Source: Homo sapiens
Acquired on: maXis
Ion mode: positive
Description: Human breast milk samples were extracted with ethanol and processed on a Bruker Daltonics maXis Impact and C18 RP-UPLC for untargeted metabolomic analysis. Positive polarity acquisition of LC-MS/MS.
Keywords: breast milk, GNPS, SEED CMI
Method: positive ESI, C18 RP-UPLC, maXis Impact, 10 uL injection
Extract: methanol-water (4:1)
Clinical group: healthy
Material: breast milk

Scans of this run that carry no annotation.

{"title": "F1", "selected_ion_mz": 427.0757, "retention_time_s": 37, "peak_list": [[98.9762, 0.163], [158.9935, 0.107], [170.9948, 0.232], [189.0057, 0.242], [191.0407, 0.114], [219.0209, 0.156], [237.0279, 0.176], [261.0284, 0.660], [279.0400, 1.000], [321.0498, 0.110]]}

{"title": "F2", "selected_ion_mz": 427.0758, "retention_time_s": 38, "peak_list": [[170.9931, 0.241], [189.0050, 0.155], [191.0387, 0.130], [195.0196, 0.092], [201.0030, 0.156], [237.0257, 0.129], [261.0293, 0.562], [279.0383, 1.000], [280.0393, 0.160], [321.0518, 0.104]]}

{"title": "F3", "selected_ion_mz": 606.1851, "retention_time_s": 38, "peak_list": [[191.0390, 0.296], [200.0431, 0.207], [264.0715, 0.130], [279.0367, 0.147], [281.0765, 0.102], [321.0444, 0.151], [353.0882, 0.232], [362.0952, 1.000], [365.1058, 0.112], [435.1285, 0.424]]}

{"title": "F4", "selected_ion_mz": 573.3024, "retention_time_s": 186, "peak_list": [[110.0699, 0.494], [153.1005, 0.236], [156.0767, 1.000], [183.1470, 0.304], [201.1061, 0.216], [211.1454, 0.179], [240.1331, 0.278], [298.1786, 0.158], [352.1626, 0.178], [371.2221, 0.307]]}

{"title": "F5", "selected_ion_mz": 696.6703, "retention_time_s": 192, "peak_list": [[102.0534, 0.319], [157.0616, 0.321], [199.0702, 0.399], [201.1222, 0.312], [217.0816, 0.539], [310.1737, 0.699], [500.2798, 0.695], [540.2642, 1.000], [629.3252, 0.623], [688.3591, 0.349]]}

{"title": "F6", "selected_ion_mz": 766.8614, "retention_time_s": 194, "peak_list": [[183.1494, 0.555], [199.0678, 0.283], [211.1427, 0.598], [339.6842, 0.218], [340.1851, 0.204], [398.2534, 0.385], [512.2935, 1.000], [513.2921, 0.231], [576.2595, 0.296], [693.7985, 0.211]]}

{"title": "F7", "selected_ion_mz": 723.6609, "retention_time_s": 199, "peak_list": [[102.0531, 0.306], [136.0795, 0.265], [175.1181, 0.366], [183.1485, 1.000], [227.1144, 0.357], [477.2267, 0.324], [588.6928, 0.283], [683.3831, 0.323], [692.7152, 0.281], [693.8008, 0.297]]}

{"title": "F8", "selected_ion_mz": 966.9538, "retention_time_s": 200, "peak_list": [[213.0873, 0.400], [231.0966, 0.436], [308.1602, 0.334], [310.1763, 0.394], [326.1718, 0.609], [344.1805, 0.519], [540.2642, 0.525], [542.2598, 0.378], [740.3829, 0.344], [966.9504, 1.000]]}

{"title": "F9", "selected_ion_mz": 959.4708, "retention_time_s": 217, "peak_list": [[183.1494, 0.154], [189.1244, 0.063], [211.1441, 0.206], [212.1470, 0.038], [286.1756, 1.000], [287.1793, 0.169], [288.1799, 0.034], [385.2430, 0.072], [858.3968, 0.046], [858.9132, 0.055]]}

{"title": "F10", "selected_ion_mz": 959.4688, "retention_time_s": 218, "peak_list": [[171.1130, 0.041], [183.1482, 0.181], [189.1218, 0.076], [211.1429, 0.274], [212.1480, 0.032], [286.1762, 1.000], [287.1791, 0.186], [385.2423, 0.051], [858.3992, 0.040], [858.9015, 0.073]]}

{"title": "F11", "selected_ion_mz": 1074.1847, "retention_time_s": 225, "peak_list": [[183.1500, 0.209], [189.1212, 0.042], [211.1436, 0.171], [244.0917, 0.042], [286.1761, 1.000], [287.1759, 0.176], [385.2419, 0.087], [812.6931, 0.038], [845.3880, 0.048], [979.4617, 0.056]]}

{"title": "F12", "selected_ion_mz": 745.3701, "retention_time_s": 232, "peak_list": [[183.1473, 0.404], [185.0530, 0.114], [189.1241, 0.136], [190.1241, 0.075], [211.1440, 0.333], [286.1758, 1.000], [287.1779, 0.202], [333.0662, 0.091], [398.1311, 0.104], [668.2762, 0.090]]}

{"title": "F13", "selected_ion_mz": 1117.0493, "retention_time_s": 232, "peak_list": [[183.1461, 0.161], [211.1426, 0.261], [286.1747, 1.000], [287.1786, 0.186], [333.0618, 0.130], [355.0432, 0.071], [385.2457, 0.116], [974.4650, 0.202], [974.9654, 0.147], [1117.0448, 0.201]]}

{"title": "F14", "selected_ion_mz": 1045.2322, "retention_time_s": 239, "peak_list": [[132.0772, 0.342], [243.1087, 0.886], [280.1628, 0.375], [298.1742, 0.316], [372.1511, 1.000], [426.2343, 0.548], [485.2373, 0.593], [572.3278, 0.489], [785.4428, 0.460], [862.4716, 0.524]]}

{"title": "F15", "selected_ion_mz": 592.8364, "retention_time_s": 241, "peak_list": [[120.0798, 0.578], [171.1145, 0.325], [172.1070, 0.262], [181.0977, 0.272], [185.0901, 0.283], [198.1262, 0.264], [217.1372, 0.521], [226.1174, 1.000], [244.1679, 0.456], [339.2018, 0.323]]}

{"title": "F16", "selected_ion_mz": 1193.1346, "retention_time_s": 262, "peak_list": [[138.0546, 0.446], [144.0632, 0.103], [168.0637, 0.369], [169.0692, 0.094], [169.1328, 0.096], [186.0768, 0.153], [204.0855, 0.612], [205.0870, 0.096], [366.1396, 1.000], [367.1425, 0.213]]}

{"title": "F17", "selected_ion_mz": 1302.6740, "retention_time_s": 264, "peak_list": [[138.0540, 0.424], [168.0663, 0.135], [169.0661, 0.114], [186.0750, 0.185], [204.0858, 1.000], [205.0921, 0.117], [274.0966, 0.219], [366.1439, 0.534], [367.1424, 0.111], [512.1878, 0.171]]}

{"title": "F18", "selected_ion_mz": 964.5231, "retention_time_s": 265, "peak_list": [[226.1178, 1.000], [245.1270, 0.313], [328.1701, 0.304], [339.2032, 0.516], [454.2654, 0.483], [507.2246, 0.642], [906.9939, 0.327], [907.4986, 0.316], [960.4837, 0.349], [964.5234, 0.501]]}

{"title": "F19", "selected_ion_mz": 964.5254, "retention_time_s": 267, "peak_list": [[226.1173, 1.000], [328.1688, 0.237], [339.2020, 0.337], [341.1469, 0.261], [455.2683, 0.212], [507.2267, 0.250], [508.2258, 0.242], [732.3309, 0.227], [906.9910, 0.366], [964.5125, 0.379]]}

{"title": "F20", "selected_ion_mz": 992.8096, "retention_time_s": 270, "peak_list": [[169.1334, 0.930], [183.1487, 0.622], [197.1272, 1.000], [205.1185, 0.772], [280.1667, 0.976], [426.2337, 0.648], [572.3278, 0.627], [572.8298, 0.622], [603.3449, 0.679], [862.4773, 0.761]]}

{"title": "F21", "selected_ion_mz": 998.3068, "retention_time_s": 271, "peak_list": [[197.1274, 1.000], [205.1206, 0.375], [252.1087, 0.274], [280.1638, 0.310], [426.2371, 0.396], [572.8298, 0.320], [608.3760, 0.279], [721.4589, 0.448], [862.4784, 0.310], [998.3129, 0.470]]}

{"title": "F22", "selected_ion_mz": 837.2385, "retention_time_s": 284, "peak_list": [[169.0947, 0.315], [183.1486, 0.495], [198.1236, 0.271], [211.1463, 0.347], [226.1191, 1.000], [245.1285, 0.286], [268.1651, 0.318], [318.1480, 0.260], [340.1593, 0.450], [410.2391, 0.319]]}

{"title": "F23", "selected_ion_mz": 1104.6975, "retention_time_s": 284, "peak_list": [[183.1490, 0.368], [211.1436, 0.509], [226.1163, 1.000], [268.1669, 0.404], [340.1641, 0.373], [410.2387, 0.476], [974.0037, 0.424], [1071.5583, 0.518], [1072.0636, 0.579], [1072.5604, 0.440]]}

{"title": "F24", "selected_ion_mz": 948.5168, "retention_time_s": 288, "peak_list": [[183.1505, 0.437], [211.1424, 0.485], [226.1206, 0.564], [268.1300, 1.000], [286.1365, 0.283], [326.2064, 0.312], [381.2102, 0.558], [399.2202, 0.296], [507.2175, 0.294], [948.5131, 0.321]]}

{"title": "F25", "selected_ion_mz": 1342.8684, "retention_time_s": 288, "peak_list": [[226.1175, 0.724], [268.1646, 0.622], [318.1463, 0.598], [340.1646, 0.547], [410.2408, 0.653], [453.2455, 0.777], [566.3246, 0.625], [584.3062, 1.000], [584.8074, 0.620], [1167.6071, 0.682]]}

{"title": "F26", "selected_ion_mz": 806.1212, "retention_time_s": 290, "peak_list": [[136.0750, 0.297], [183.1483, 0.491], [198.1226, 0.277], [211.1432, 0.516], [226.1178, 1.000], [244.1663, 0.282], [245.1272, 0.246], [268.1656, 0.310], [318.1466, 0.305], [340.1623, 0.339]]}

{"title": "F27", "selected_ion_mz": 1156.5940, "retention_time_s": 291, "peak_list": [[183.1487, 0.281], [198.1252, 0.310], [211.1432, 0.599], [226.1174, 1.000], [244.1659, 0.370], [268.1682, 0.369], [324.2289, 0.245], [465.2184, 0.271], [473.2372, 0.268], [677.3997, 0.277]]}

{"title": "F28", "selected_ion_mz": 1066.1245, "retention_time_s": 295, "peak_list": [[138.0540, 0.311], [168.0634, 0.208], [183.1468, 0.339], [204.0868, 0.381], [211.1418, 0.520], [226.1179, 1.000], [323.1762, 0.187], [366.1370, 0.199], [436.2517, 0.235], [453.2446, 0.208]]}

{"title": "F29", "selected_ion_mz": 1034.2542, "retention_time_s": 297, "peak_list": [[183.1475, 0.364], [198.1236, 0.261], [211.1432, 0.431], [217.1341, 0.134], [226.1177, 1.000], [268.1637, 0.151], [323.1696, 0.191], [340.1620, 0.166], [436.2552, 0.257], [453.2428, 0.150]]}

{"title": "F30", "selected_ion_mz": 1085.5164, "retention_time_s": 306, "peak_list": [[110.0686, 0.202], [136.0771, 0.218], [169.1312, 0.238], [183.1477, 0.512], [198.1228, 0.267], [211.1432, 0.657], [226.1178, 1.000], [436.2537, 0.274], [566.3339, 0.223], [624.3696, 0.206]]}

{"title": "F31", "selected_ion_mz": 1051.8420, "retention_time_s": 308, "peak_list": [[183.1479, 0.572], [197.1279, 0.302], [203.1200, 0.420], [211.1438, 0.445], [226.1184, 1.000], [323.1723, 0.393], [354.1753, 0.317], [436.2538, 0.337], [511.2869, 0.297], [624.3688, 0.329]]}

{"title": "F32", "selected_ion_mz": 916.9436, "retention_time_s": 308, "peak_list": [[169.1329, 0.197], [183.1480, 0.557], [198.1236, 0.202], [211.1430, 0.404], [226.1181, 1.000], [323.1707, 0.369], [354.1761, 0.302], [436.2511, 0.180], [624.3679, 0.223], [640.3738, 0.279]]}

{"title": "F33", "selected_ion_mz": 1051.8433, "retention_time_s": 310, "peak_list": [[155.1171, 0.245], [183.1486, 0.506], [197.1278, 0.256], [203.1205, 0.470], [211.1442, 0.332], [226.1172, 1.000], [323.1706, 0.357], [354.1761, 0.271], [436.2542, 0.408], [624.3701, 0.304]]}

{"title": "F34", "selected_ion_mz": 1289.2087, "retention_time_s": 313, "peak_list": [[169.1335, 0.215], [211.1434, 0.208], [226.1176, 1.000], [323.1677, 0.219], [340.1587, 0.188], [367.2315, 0.201], [453.2514, 0.208], [566.3275, 0.202], [682.3728, 0.196], [911.4917, 0.311]]}

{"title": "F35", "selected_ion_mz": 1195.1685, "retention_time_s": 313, "peak_list": [[183.1483, 0.395], [211.1432, 0.414], [226.1180, 1.000], [268.1268, 0.580], [286.1387, 0.671], [323.1728, 0.352], [381.2128, 0.555], [399.2234, 0.512], [436.2558, 0.514], [1059.6169, 0.289]]}

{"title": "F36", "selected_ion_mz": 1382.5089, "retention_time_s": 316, "peak_list": [[183.1489, 0.458], [226.1169, 0.763], [268.1639, 0.933], [367.2332, 0.633], [480.3169, 0.529], [578.2988, 0.483], [1167.5989, 0.508], [1284.6954, 0.538], [1363.7299, 1.000], [1364.7327, 0.686]]}

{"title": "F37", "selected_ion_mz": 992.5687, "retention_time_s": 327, "peak_list": [[120.0802, 0.191], [169.1312, 0.225], [183.1479, 0.513], [211.1429, 0.264], [217.1318, 0.210], [226.1184, 1.000], [282.1832, 0.195], [323.1692, 0.361], [354.1727, 0.229], [453.2444, 0.197]]}

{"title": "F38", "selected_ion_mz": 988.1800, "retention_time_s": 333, "peak_list": [[183.1488, 0.458], [211.1420, 0.343], [226.1186, 1.000], [324.2308, 0.245], [339.2210, 0.203], [354.1734, 0.264], [436.2561, 0.251], [552.3132, 0.206], [598.3020, 0.254], [624.3724, 0.236]]}

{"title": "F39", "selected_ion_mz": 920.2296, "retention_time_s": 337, "peak_list": [[129.0999, 0.231], [183.1460, 0.447], [184.1508, 0.203], [211.1421, 0.328], [226.1188, 1.000], [226.1522, 0.175], [252.1071, 0.187], [323.1679, 0.238], [354.1722, 0.219], [453.2408, 0.230]]}

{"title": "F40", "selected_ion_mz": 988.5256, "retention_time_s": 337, "peak_list": [[183.1495, 0.552], [211.1417, 0.373], [226.1192, 1.000], [227.1160, 0.217], [436.2511, 0.389], [453.2472, 0.266], [624.3669, 0.285], [640.3712, 0.324], [691.3685, 0.267], [698.3776, 0.229]]}

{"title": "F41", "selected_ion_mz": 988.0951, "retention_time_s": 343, "peak_list": [[86.0973, 0.242], [183.1482, 0.487], [211.1436, 0.702], [226.1194, 1.000], [323.1732, 0.467], [354.1731, 0.313], [436.2517, 0.293], [453.2437, 0.332], [572.3212, 0.352], [640.3755, 0.292]]}

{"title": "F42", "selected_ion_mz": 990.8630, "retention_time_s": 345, "peak_list": [[169.1311, 0.174], [183.1490, 0.335], [198.1254, 0.182], [211.1427, 0.472], [226.1205, 1.000], [226.1558, 0.235], [354.1801, 0.193], [436.2584, 0.383], [470.2365, 0.230], [753.4421, 0.189]]}

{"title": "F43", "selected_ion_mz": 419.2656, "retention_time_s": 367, "peak_list": [[211.1004, 0.127], [229.1117, 0.185], [230.1211, 0.030], [247.1221, 0.528], [248.1245, 0.053], [265.1317, 1.000], [266.1354, 0.118], [267.1389, 0.032], [283.1419, 0.119]]}

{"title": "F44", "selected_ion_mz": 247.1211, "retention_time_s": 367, "peak_list": [[104.9004, 0.076], [107.0788, 0.076], [165.0137, 0.070], [181.0246, 0.071], [205.0732, 0.073], [211.0986, 0.102], [212.1007, 0.078], [217.0731, 0.093], [229.1110, 0.210], [247.1227, 1.000]]}

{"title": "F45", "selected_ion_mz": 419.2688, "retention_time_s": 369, "peak_list": [[211.0995, 0.070], [229.1111, 0.185], [230.1134, 0.054], [247.1207, 0.542], [248.1269, 0.043], [265.1316, 1.000], [266.1364, 0.082], [283.1436, 0.185], [419.2695, 0.035]]}

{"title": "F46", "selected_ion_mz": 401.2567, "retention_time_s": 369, "peak_list": [[211.0991, 0.294], [215.0275, 0.066], [229.1061, 0.096], [243.0357, 0.068], [247.1228, 0.749], [248.1194, 0.069], [265.1317, 1.000], [266.1335, 0.119], [277.9632, 0.068], [283.1443, 0.278]]}

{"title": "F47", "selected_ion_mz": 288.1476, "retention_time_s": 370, "peak_list": [[179.0532, 0.083], [201.1514, 0.085], [211.1010, 0.289], [229.1098, 0.291], [238.9332, 0.085], [241.0557, 0.096], [247.1213, 0.724], [265.1328, 1.000], [266.1429, 0.243], [283.1395, 0.089]]}

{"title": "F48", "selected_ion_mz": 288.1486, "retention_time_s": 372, "peak_list": [[93.0715, 0.075], [101.9503, 0.086], [127.1279, 0.077], [133.0960, 0.101], [211.1031, 0.148], [229.1115, 0.167], [247.1216, 0.603], [248.1291, 0.094], [265.1312, 1.000], [269.1328, 0.080]]}

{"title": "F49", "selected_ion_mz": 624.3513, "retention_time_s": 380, "peak_list": [[337.2733, 0.036], [393.9706, 0.034], [475.9931, 0.038], [477.9901, 0.043], [540.0091, 0.154], [558.0152, 0.043], [622.0283, 1.000]]}

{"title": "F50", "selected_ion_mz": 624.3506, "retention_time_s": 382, "peak_list": [[393.9727, 0.033], [475.9976, 0.030], [477.9893, 0.055], [540.0055, 0.127], [558.0183, 0.034], [622.0287, 1.000]]}

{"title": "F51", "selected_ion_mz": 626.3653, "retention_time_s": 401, "peak_list": [[154.0844, 0.076], [234.0511, 0.091], [339.2913, 0.217], [340.2841, 0.063], [341.2957, 0.059], [541.0044, 0.120], [554.3249, 0.139], [572.3409, 0.094], [623.0335, 1.000], [624.0353, 0.315]]}

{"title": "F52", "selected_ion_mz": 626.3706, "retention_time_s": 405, "peak_list": [[339.2839, 0.102], [353.9438, 0.070], [393.9653, 0.099], [415.9358, 0.065], [453.5379, 0.055], [478.9869, 0.072], [541.0146, 0.141], [622.0523, 0.078], [623.0325, 1.000], [624.0289, 0.417]]}

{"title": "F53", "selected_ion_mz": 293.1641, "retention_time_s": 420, "peak_list": [[239.1289, 0.157], [257.1426, 0.319], [275.1519, 1.000], [276.1563, 0.195], [277.1508, 0.039], [293.1648, 0.439]]}

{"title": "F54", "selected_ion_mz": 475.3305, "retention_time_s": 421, "peak_list": [[239.1296, 0.064], [257.1422, 0.184], [275.1526, 1.000], [276.1582, 0.159], [293.1644, 0.426], [294.1731, 0.054], [311.1716, 0.050], [457.3176, 0.051]]}

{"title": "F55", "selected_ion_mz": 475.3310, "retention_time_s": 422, "peak_list": [[239.1321, 0.127], [257.1411, 0.203], [275.1532, 1.000], [276.1547, 0.126], [279.0415, 0.041], [293.1624, 0.560], [294.1612, 0.043], [298.1713, 0.042], [311.1721, 0.058], [457.3173, 0.040]]}

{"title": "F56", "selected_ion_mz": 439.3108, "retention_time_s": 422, "peak_list": [[140.0646, 0.046], [239.1311, 0.100], [240.1375, 0.042], [240.9990, 0.034], [257.1421, 0.297], [258.1451, 0.038], [275.1529, 1.000], [276.1562, 0.140], [293.1643, 0.394], [311.1715, 0.065]]}

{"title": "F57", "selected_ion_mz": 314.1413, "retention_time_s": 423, "peak_list": [[105.0324, 0.139], [149.0594, 0.252], [239.1299, 0.241], [240.1368, 0.093], [257.1393, 0.233], [258.1456, 0.090], [275.1526, 1.000], [276.1566, 0.123], [293.1644, 0.627], [294.1718, 0.087]]}

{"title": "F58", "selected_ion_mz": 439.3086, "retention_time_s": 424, "peak_list": [[154.0346, 0.041], [239.1297, 0.121], [257.1417, 0.226], [275.1534, 1.000], [276.1564, 0.133], [277.1557, 0.044], [293.1665, 0.360], [294.1639, 0.136], [295.1666, 0.042], [311.1819, 0.071]]}

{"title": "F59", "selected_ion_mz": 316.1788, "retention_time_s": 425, "peak_list": [[105.0321, 0.303], [116.9833, 0.078], [149.0575, 0.220], [181.0558, 0.077], [243.1220, 0.098], [257.1392, 0.184], [275.1517, 1.000], [276.1547, 0.224], [293.1626, 0.356], [294.1699, 0.125]]}

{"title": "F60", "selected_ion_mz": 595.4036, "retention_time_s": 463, "peak_list": [[317.1779, 0.682], [318.1817, 0.131], [335.1898, 1.000], [336.1918, 0.208]]}
